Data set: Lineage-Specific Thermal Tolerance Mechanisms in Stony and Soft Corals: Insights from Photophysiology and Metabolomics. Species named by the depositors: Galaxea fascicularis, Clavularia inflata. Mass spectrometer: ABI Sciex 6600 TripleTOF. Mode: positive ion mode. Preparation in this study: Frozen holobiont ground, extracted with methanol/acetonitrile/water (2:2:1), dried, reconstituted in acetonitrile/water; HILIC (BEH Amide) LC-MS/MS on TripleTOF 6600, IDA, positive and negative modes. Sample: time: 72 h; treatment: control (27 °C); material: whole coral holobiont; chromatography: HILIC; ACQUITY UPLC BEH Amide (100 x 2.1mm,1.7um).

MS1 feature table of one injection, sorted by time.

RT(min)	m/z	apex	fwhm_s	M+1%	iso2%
2.21	407.375	4.9e6	3	-	-
2.21	750.568	3.8e6	9	45	-
2.21	518.493	3.4e6	5	-	-
2.21	363.217	2.3e6	16	-	-
2.21	198.124	2.1e6	9	-	-
2.21	825.655	1.3e6	6	-	-
2.21	992.593	1.2e6	14	-	-
2.21	361.274	1.1e6	8	-	-
2.21	962.582	1.1e6	4	-	-
2.21	76.954	1.0e6	7	-	-
2.22	554.334	6.9e6	15	44	-
2.22	744.614	6.3e6	16	-	-
2.22	629.224	5.9e6	3	65	-
2.22	691.570	5.9e6	11	-	-
2.22	742.598	4.7e6	11	-	-
2.22	664.518	3.2e6	5	-	-
2.22	556.196	2.5e6	3	-	-
2.22	740.584	2.5e6	11	51	-
2.22	130.159	2.2e6	8	-	-
2.22	682.528	1.9e6	3	-	-
2.22	77.178	1.2e6	6	-	-
2.23	695.601	1.3e7	12	-	-
2.23	714.567	8.7e6	11	51	-
2.23	304.300	5.6e6	3	-	-
2.23	755.603	2.2e6	15	-	-
2.23	661.251	1.8e6	3	-	-
2.23	790.569	1.3e6	3	-	-
2.23	311.258	1.1e6	5	-	-
2.24	707.601	8.4e6	13	-	-
2.24	955.542	5.9e6	6	89	54
2.24	559.349	4.5e6	18	37	-
2.24	74.287	3.9e6	4	-	-
2.24	150.077	2.2e6	23	-	-
2.24	735.632	2.0e6	11	-	-
2.24	290.123	1.6e6	6	-	-
2.24	725.649	1.4e6	16	-	-
2.24	201.088	1.1e6	5	-	-
2.25	297.185	1.4e7	3	-	-
2.25	790.314	1.3e7	3	38	-
2.25	804.330	1.1e7	3	47	-
2.25	549.219	9.5e6	3	-	-
2.25	522.209	7.4e6	3	-	-
2.25	508.193	6.8e6	3	-	-
2.25	384.176	6.0e6	5	-	-
2.25	526.203	5.9e6	14	25	-
2.25	647.257	5.7e6	5	-	-
2.25	400.172	5.7e6	3	-	-
2.25	351.119	5.3e6	3	-	-
2.25	584.562	4.8e6	4	36	-
2.25	797.308	4.8e6	3	-	-
2.25	337.103	4.7e6	4	-	-
2.25	633.240	4.6e6	3	-	-
2.25	651.251	4.3e6	3	-	-
2.25	423.137	4.2e6	4	-	-
2.25	654.252	3.7e6	4	-	-
2.25	535.203	2.8e6	3	-	-
2.25	576.216	2.7e6	6	-	-
2.25	743.602	2.5e6	10	-	-
2.25	414.187	2.4e6	4	-	-
2.25	380.279	1.4e6	8	-	-
2.26	690.566	1.3e7	11	-	-
2.26	726.567	1.2e7	8	46	-
2.26	648.520	8.1e6	10	52	-
2.26	226.107	5.0e6	11	-	-
2.26	72.730	4.6e6	3	-	-
2.26	333.129	4.1e6	6	-	-
2.26	75.397	1.9e6	11	-	-
2.26	161.107	1.5e6	5	-	-
2.26	565.262	1.3e6	10	-	-
2.26	73.839	1.2e6	7	-	-
2.26	737.648	1.1e6	8	-	-
2.26	144.982	1.1e6	20	-	-
2.27	684.605	1.2e7	10	-	-
2.27	662.535	7.0e6	11	39	-
2.27	720.613	6.1e6	13	-	-
2.27	75.844	4.3e6	9	-	-
2.27	686.536	3.7e6	9	-	-
2.27	194.081	3.1e6	12	-	-
2.27	456.388	2.6e6	5	-	-
2.27	556.530	2.0e6	3	-	-
2.27	185.092	1.5e6	4	-	-
2.27	578.175	1.3e6	14	-	-
2.27	437.373	1.3e6	9	-	-
2.27	191.154	1.2e6	5	-	-
2.27	159.067	1.2e6	14	-	-
2.28	108.056	4.7e6	61	-	-
2.28	72.841	2.9e6	3	-	-
2.28	724.551	2.1e6	8	64	-
2.28	710.535	1.8e6	5	-	-
2.28	378.129	1.7e6	13	-	-
2.28	231.106	1.3e6	11	-	-
2.28	494.177	1.1e6	11	-	-
2.30	712.550	7.4e6	7	50	-
2.30	74.287	5.4e6	7	-	-
2.30	524.395	4.2e6	4	-	-
2.30	114.066	2.7e6	82	-	-
2.30	72.506	2.7e6	5	-	-
2.30	259.129	2.5e6	8	-	-
2.30	764.602	1.8e6	10	-	-
2.30	350.284	1.6e6	3	-	-
2.30	72.282	1.5e6	7	-	-
2.30	103.050	1.4e6	30	-	-
2.30	182.190	1.3e6	3	-	-
2.30	706.561	1.2e6	5	-	-
2.31	520.364	5.9e6	4	-	-
2.31	71.173	5.3e6	4	-	-
2.31	688.492	3.0e6	9	-	-
2.31	672.520	2.3e6	9	-	-
2.31	696.519	1.9e6	5	-	-
2.31	684.520	1.8e6	8	-	-
2.31	446.326	1.8e6	14	-	-
2.31	687.538	1.4e6	9	-	-
2.31	190.109	1.3e6	5	-	-
2.31	74.175	1.1e6	7	-	-
2.32	688.552	1.5e7	9	45	-
2.32	72.730	8.2e6	7	-	-
2.32	500.395	6.0e6	5	35	-
2.32	427.353	3.6e6	5	-	-
2.32	96.954	2.8e6	3	-	-
2.32	894.587	2.4e6	7	-	-
2.32	888.596	2.2e6	3	82	-
2.32	804.670	1.7e6	10	-	-
2.33	636.522	1.4e7	9	41	-
2.33	96.956	1.4e7	3	-	-
2.33	910.712	1.4e7	5	61	26
2.33	390.275	1.1e7	18	29	-
2.33	72.841	3.5e6	5	-	-
2.33	634.504	2.3e6	10	-	-
2.33	935.647	1.5e6	3	-	-
2.34	498.380	9.4e6	4	35	-
2.34	698.535	9.2e6	7	61	-
2.34	622.504	7.5e6	9	49	-
2.34	71.173	6.3e6	5	-	-
2.34	850.668	5.9e6	4	37	-
2.34	610.505	4.6e6	9	-	-
2.34	451.259	3.3e6	3	-	-
2.34	70.949	2.6e6	5	-	-
2.34	71.284	2.4e6	9	-	-
2.34	790.655	1.6e6	9	-	-
2.34	764.637	1.4e6	5	-	-
2.34	72.617	1.4e6	7	-	-
2.35	824.652	9.3e6	5	53	-
2.35	88.737	4.7e6	3	-	-
2.35	807.609	3.3e6	3	99	-
2.35	822.635	2.7e6	4	-	-
2.35	806.606	1.8e6	4	-	-
2.35	474.379	1.8e6	3	-	-
2.35	88.290	1.7e6	5	-	-
2.35	684.575	1.3e6	3	-	-
2.35	667.535	1.1e6	5	-	-
2.35	653.518	1.1e6	5	-	-
2.36	86.956	7.6e6	3	-	-
2.36	88.512	7.5e6	5	-	-
2.36	87.068	3.9e6	3	-	-
2.36	392.292	3.5e6	5	-	-
2.36	85.399	3.3e6	3	-	-
2.36	838.619	3.1e6	4	44	-
2.36	834.578	3.1e6	5	76	-
2.36	852.681	2.6e6	6	-	-
2.36	759.529	2.2e6	4	-	-
2.36	126.066	1.7e6	94	-	-
2.36	639.573	1.4e6	4	-	-
2.36	199.157	1.4e6	3	-	-
2.36	656.544	1.4e6	3	-	-
2.36	90.956	1.3e6	3	-	-
2.36	125.000	1.2e6	3	-	-
2.37	494.348	1.1e7	4	39	-
2.37	824.601	1.1e7	3	56	-
2.37	780.587	8.4e6	7	52	-
2.37	804.584	6.1e6	5	56	-
2.37	611.540	5.0e6	6	-	-
2.37	792.588	4.2e6	6	-	-
2.37	762.623	4.0e6	9	-	-
2.37	361.274	3.5e6	8	-	-
2.37	70.949	2.9e6	3	-	-
2.37	904.593	2.9e6	5	-	-
2.37	472.363	2.6e6	7	-	-
2.37	774.540	1.8e6	5	-	-
2.37	464.384	1.7e6	3	-	-
2.37	655.535	1.5e6	6	-	-
2.37	72.081	1.5e6	27	-	-
2.37	97.040	1.2e6	28	-	-
2.37	87.179	1.1e6	3	-	-
2.38	482.395	1.4e7	4	34	-
2.38	814.622	8.7e6	3	42	-
2.38	766.574	8.6e6	5	50	-
2.38	85.399	7.8e6	3	-	-
2.38	455.384	7.8e6	6	-	-
2.38	790.574	6.5e6	4	42	-
2.38	806.566	4.8e6	4	-	-
2.38	738.542	4.3e6	5	46	-
2.38	85.511	3.6e6	5	-	-
2.38	164.118	1.5e6	8	-	-
2.38	760.608	1.5e6	15	-	-
2.38	83.618	1.4e6	4	-	-
2.38	71.060	1.3e6	9	-	-
2.38	730.561	1.3e6	9	-	-
2.38	177.066	1.1e6	11	-	-
2.39	613.523	1.5e7	9	24	-
2.39	816.594	6.7e6	6	65	-
